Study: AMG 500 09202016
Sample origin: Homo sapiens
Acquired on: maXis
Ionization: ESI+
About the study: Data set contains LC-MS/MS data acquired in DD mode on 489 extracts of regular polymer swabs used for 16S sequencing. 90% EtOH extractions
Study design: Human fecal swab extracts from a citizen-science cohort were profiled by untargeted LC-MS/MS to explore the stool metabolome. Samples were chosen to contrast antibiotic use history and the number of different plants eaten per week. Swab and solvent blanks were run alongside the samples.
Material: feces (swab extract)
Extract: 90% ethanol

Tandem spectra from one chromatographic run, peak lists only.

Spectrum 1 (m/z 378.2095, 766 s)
133.9745 14
137.1329 10
149.9417 14
159.0073 10
165.0345 16
177.1618 10
178.9787 11
180.9648 12
199.8972 11
205.0137 11
209.0202 10
215.0487 14
216.0252 12
232.8853 10
244.8021 10
275.0733 15
302.9722 16
304.8150 12
304.8917 16
310.0103 10
316.8822 11
318.7886 10
329.3508 11
330.8261 13
331.1309 10
331.2101 18
332.8832 10
333.1485 14
335.1689 42
336.1733 16
337.1810 25
353.1841 21
355.1937 100
356.1955 44
357.1972 11
376.2511 10

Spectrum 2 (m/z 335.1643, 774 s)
81.0693 29
86.1004 19
115.0049 17
116.9731 15
124.0920 17
129.9695 16
138.9855 39
139.9875 16
145.0136 17
146.9933 15
151.0187 16
155.1400 16
157.0196 15
191.0683 16
195.8261 16
201.9892 20
207.0043 15
214.0127 14
236.0450 14
249.9146 19
253.8810 17
255.9225 15
258.1378 13
271.1894 18
275.8083 15
280.8694 17
282.8844 17
282.9520 14
289.8750 22
291.0721 15
298.0627 18
306.8506 19
310.9193 22
320.7699 15
333.1476 44
335.1675 100

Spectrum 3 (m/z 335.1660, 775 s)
81.0705 11
93.0606 10
139.0234 9
144.9980 11
149.1330 8
156.9921 10
161.9846 7
170.9916 10
174.8926 7
177.0959 11
182.8865 7
188.0440 8
190.9767 9
192.9967 8
195.1184 8
195.9254 8
204.0765 7
214.0042 8
219.8690 17
226.1001 11
271.1065 13
272.8752 8
276.8735 9
280.8958 9
281.8733 8
282.8848 17
288.8701 7
291.1228 11
296.9211 7
305.9241 9
319.9254 10
332.1391 10
332.1707 9
333.1534 28
333.1871 10
335.1648 100

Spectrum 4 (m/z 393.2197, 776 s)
126.9858 13
127.9595 13
140.9983 19
167.0276 30
185.1610 16
200.8942 12
238.8864 12
241.0475 12
254.8921 18
285.8158 12
297.1151 11
303.0998 13
308.1422 14
311.1705 12
321.6666 13
323.1266 21
325.2591 12
327.1512 16
328.1768 15
329.1760 20
330.1698 12
336.1809 12
339.2183 12
344.7721 15
345.1845 13
346.6578 12
347.1832 100
348.1868 42
349.9152 13
355.8566 12
364.1949 12
365.1931 34
366.1882 14
369.4546 12
386.7913 12
389.2464 12

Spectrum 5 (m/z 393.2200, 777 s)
134.9855 16
146.9895 18
149.0223 35
153.0463 13
167.0490 16
168.9933 17
180.0313 18
187.0105 16
193.0678 14
199.0444 13
200.2027 14
211.8951 14
212.9835 15
214.8920 14
225.0667 17
228.8819 14
237.0633 14
249.0762 15
285.9213 13
295.8342 21
307.1453 16
309.1450 26
324.3672 17
325.1426 15
327.1585 26
329.1821 35
330.8315 20
335.1612 16
336.1701 14
347.1921 100
348.1878 21
348.2054 20
355.2004 22
356.3113 19
365.1906 20
369.2076 18

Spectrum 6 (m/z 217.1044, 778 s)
83.0837 11
104.9457 4
113.9621 10
133.9270 20
144.9942 8
146.0381 16
149.0120 13
164.1427 9
176.9857 11
205.0112 10
205.7731 4
217.1021 100

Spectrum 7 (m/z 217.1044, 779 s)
131.0694 10
131.9725 17
133.9315 10
137.0110 8
149.0787 10
149.9773 12
150.9420 7
151.9377 14
154.9910 33
158.0253 11
165.9784 13
174.9558 12
181.0475 9
183.1336 16
195.0551 6
199.1657 12
217.1075 100

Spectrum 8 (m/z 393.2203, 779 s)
121.9804 15
133.9789 18
149.0224 24
155.9864 15
175.9761 15
179.0536 16
181.0349 36
181.0707 19
189.8723 14
191.0677 18
205.0700 18
229.0572 20
243.0953 14
250.9396 15
251.0751 17
253.0617 20
255.0674 21
256.9547 17
266.0186 17
292.8508 15
297.1132 26
308.1397 18
311.1619 15
315.9985 15
325.1541 25
326.3549 16
329.1760 39
340.8711 20
347.1890 100
348.1889 22
349.1922 29
350.1790 14
355.1866 18
365.2007 55
366.2002 21
366.2341 14

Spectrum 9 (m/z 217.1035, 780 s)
133.9251 4
141.9534 9
146.9728 10
154.9867 9
169.0110 8
169.9532 7
192.1100 8
192.9558 8
193.9872 11
217.1052 100

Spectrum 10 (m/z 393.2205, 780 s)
116.9642 14
121.0288 12
148.9901 9
149.0263 16
155.0188 11
166.1243 11
178.9771 21
179.0530 16
180.9930 9
199.1333 11
226.8923 12
236.8767 9
259.1215 11
307.1338 12
313.1890 14
316.8619 10
319.3658 10
324.9022 11
325.1422 9
326.1657 15
329.1827 24
330.7666 11
334.1602 9
341.3328 9
345.8206 11
347.1508 16
347.1872 100
348.1944 16
349.8238 9
352.1953 11
353.8721 11
354.1884 9
359.8419 11
365.1974 30
367.1985 9
380.9898 11
